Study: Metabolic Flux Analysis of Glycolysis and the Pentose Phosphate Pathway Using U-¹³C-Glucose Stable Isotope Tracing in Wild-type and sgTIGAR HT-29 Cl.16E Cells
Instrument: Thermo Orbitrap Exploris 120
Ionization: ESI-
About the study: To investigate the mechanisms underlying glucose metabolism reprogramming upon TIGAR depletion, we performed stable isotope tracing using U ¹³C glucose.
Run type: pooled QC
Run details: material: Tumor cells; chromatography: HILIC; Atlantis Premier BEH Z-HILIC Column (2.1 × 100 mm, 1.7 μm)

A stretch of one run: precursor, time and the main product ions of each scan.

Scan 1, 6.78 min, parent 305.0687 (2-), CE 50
[
• 69.0927(4)
• 128.0357(7)
• 143.0467(8)
• 201.0714(40)
• 202.0788(100)
• 203.0874(77)
• 246.2477(4)
]

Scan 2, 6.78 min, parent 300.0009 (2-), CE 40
[
• 78.9589(27)
• 111.0200(24)
• 198.9175(5)
• 201.0709(43)
• 202.0788(100)
• 203.0869(83)
• 364.7461(4)
]

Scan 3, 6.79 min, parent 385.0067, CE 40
[
• 78.9592(11)
• 111.0088(45)
• 158.9259(7)
• 168.9900(8)
• 201.0713(42)
• 202.0788(100)
• 203.0870(79)
• 217.0173(9)
]

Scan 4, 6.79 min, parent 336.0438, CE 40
[
• 111.0088(40)
• 201.0708(30)
• 202.0559(7)
• 202.0788(100)
• 203.0865(86)
• 336.0443(11)
]

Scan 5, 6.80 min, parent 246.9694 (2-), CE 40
[
• 59.0139(18)
• 78.9591(59)
• 141.0175(7)
• 198.9058(8)
• 201.0719(44)
• 202.0788(100)
• 203.0869(71)
• 240.9166(13)
• 278.8727(9)
• 316.0910(4)
• 414.9815(5)
]

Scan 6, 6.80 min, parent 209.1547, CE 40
[
• 121.0293(18)
• 167.0386(4)
• 201.0710(41)
• 202.0788(99)
• 203.0867(100)
• 209.1546(13)
]

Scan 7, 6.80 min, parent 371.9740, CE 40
[
• 111.0090(28)
• 201.0716(39)
• 202.0788(100)
• 203.0871(88)
• 349.1927(4)
• 371.9780(5)
]

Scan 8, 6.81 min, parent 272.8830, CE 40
[
• 116.9287(49)
• 201.0716(43)
• 202.0788(100)
• 203.0871(78)
• 272.8840(11)
]

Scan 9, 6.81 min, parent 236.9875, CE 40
[
• 116.9287(40)
• 138.9877(23)
• 201.0715(46)
• 202.0788(100)
• 203.0871(93)
• 236.9889(7)
]

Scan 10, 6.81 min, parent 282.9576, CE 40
[
• 59.0139(16)
• 78.9590(19)
• 200.9547(15)
• 201.0254(5)
• 201.0713(45)
• 202.0788(100)
• 203.0871(75)
]

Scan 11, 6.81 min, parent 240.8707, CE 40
[
• 201.0717(43)
• 202.0788(100)
• 203.0872(91)
• 225.0253(5)
• 240.8710(23)
]

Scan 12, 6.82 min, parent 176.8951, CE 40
[
• 78.9590(100)
• 176.8959(55)
]

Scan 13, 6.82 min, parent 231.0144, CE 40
[
• 125.0243(7)
• 201.0712(40)
• 202.0788(100)
• 203.0871(82)
]

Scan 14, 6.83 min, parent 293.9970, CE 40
[
• 111.0089(36)
• 154.9989(5)
• 201.0714(43)
• 202.0788(100)
• 203.0874(74)
• 293.9981(12)
]

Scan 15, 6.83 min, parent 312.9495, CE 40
[
• 78.9591(22)
• 96.9696(8)
• 201.0713(39)
• 202.0788(100)
• 202.1027(5)
• 203.0867(94)
• 211.0008(11)
• 312.9494(19)
]

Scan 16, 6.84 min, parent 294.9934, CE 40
[
• 67.0191(4)
• 85.0297(4)
• 111.0088(71)
• 136.9880(4)
• 138.9881(4)
• 154.9991(6)
• 199.0060(6)
• 201.0713(37)
• 202.0788(100)
• 203.0869(79)
• 294.9934(29)
]

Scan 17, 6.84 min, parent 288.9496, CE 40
[
• 114.9849(4)
• 192.9624(5)
• 198.9544(16)
• 201.0714(43)
• 202.0788(100)
• 202.1028(5)
• 203.0870(84)
]

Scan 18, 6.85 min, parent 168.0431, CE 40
[
• 78.9591(100)
]

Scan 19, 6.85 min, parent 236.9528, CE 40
[
• 116.9286(69)
• 138.9884(8)
• 194.9823(7)
• 201.0716(43)
• 202.0788(100)
• 203.0875(84)
]

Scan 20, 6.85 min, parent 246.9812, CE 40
[
• 59.0141(21)
• 78.9592(62)
• 96.9699(4)
• 141.0173(10)
• 143.0462(5)
• 198.9055(9)
• 201.0718(36)
• 202.0788(100)
• 203.0867(92)
• 240.9166(16)
]

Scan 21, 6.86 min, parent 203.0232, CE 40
[
• 59.0139(100)
• 61.9886(21)
• 198.9625(7)
• 201.0712(93)
• 203.0250(15)
]

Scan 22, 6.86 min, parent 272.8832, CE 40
[
• 116.9288(15)
• 117.9291(12)
• 201.0717(44)
• 202.0788(100)
• 203.0874(93)
]

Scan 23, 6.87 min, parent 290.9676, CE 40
[
• 78.9590(32)
• 96.9695(13)
• 158.9245(6)
• 174.9803(5)
• 192.9908(6)
• 201.0714(40)
• 202.0788(100)
• 203.0869(88)
• 211.0016(5)
• 290.9670(15)
]

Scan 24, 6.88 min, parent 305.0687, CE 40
[
• 59.0139(34)
• 128.0361(5)
• 141.0170(21)
• 143.0470(9)
• 201.0715(37)
• 202.0788(100)
• 203.0871(88)
]

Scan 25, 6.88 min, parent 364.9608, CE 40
[
• 59.0140(11)
• 78.9591(19)
• 200.9552(23)
• 201.0260(8)
• 201.0717(43)
• 202.0788(100)
• 202.1030(4)
• 203.0867(86)
• 282.9582(11)
]

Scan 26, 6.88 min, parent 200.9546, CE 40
[
• 59.0139(100)
• 78.9591(6)
• 157.0359(5)
]

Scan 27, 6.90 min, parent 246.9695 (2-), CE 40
[
• 59.0139(25)
• 78.9590(42)
• 141.0172(16)
• 201.0713(42)
• 202.0788(100)
• 203.0866(85)
• 240.9166(7)
• 278.8717(8)
]

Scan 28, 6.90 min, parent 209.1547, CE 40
[
• 121.0296(15)
• 201.0711(33)
• 202.0788(100)
• 202.1030(5)
• 203.0870(82)
• 209.1551(11)
]

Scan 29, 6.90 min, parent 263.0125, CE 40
[
• 59.0140(24)
• 141.0175(9)
• 201.0714(37)
• 202.0788(100)
• 203.0871(93)
]

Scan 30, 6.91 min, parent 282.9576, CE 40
[
• 59.0139(34)
• 78.9592(42)
• 200.9550(32)
• 201.0266(7)
• 201.0716(39)
• 202.0788(100)
• 203.0870(87)
]

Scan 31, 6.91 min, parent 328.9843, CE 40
[
• 59.0139(32)
• 141.0171(18)
• 201.0717(34)
• 202.0788(100)
• 203.0866(81)
• 246.9817(18)
]

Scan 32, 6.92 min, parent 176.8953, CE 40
[
• 78.9590(95)
• 84.9964(35)
• 95.8612(36)
• 159.1910(38)
• 176.8960(100)
]

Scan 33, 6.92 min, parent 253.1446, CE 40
[
• 201.0716(41)
• 202.0788(100)
• 203.0869(91)
• 209.1550(5)
]

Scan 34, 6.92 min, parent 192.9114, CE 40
[
• 59.0140(24)
• 174.9009(33)
• 175.9090(12)
• 192.9113(100)
]

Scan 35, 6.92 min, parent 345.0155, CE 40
[
• 59.0138(38)
• 141.0171(32)
• 201.0712(40)
• 202.0788(100)
• 203.0869(93)
]

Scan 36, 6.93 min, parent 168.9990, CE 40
[
• 125.0097(50)
• 126.9890(100)
• 129.0612(34)
]

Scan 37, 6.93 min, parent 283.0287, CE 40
[
• 59.0140(35)
• 78.9591(54)
• 200.9550(46)
• 201.0258(8)
• 201.0719(43)
• 202.0788(100)
• 203.0868(95)
]

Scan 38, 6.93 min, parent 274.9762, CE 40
[
• 59.0139(14)
• 96.9700(6)
• 116.9289(8)
• 118.9274(5)
• 192.9732(5)
• 201.0718(39)
• 202.0788(100)
• 203.0870(90)
]

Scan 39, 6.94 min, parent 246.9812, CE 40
[
• 59.0139(34)
• 78.9592(11)
• 141.0173(13)
• 201.0714(41)
• 202.0788(100)
• 203.0872(87)
]

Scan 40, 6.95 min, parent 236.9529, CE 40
[
• 116.9286(58)
• 194.9827(6)
• 201.0714(39)
• 202.0788(100)
• 203.0867(95)
]
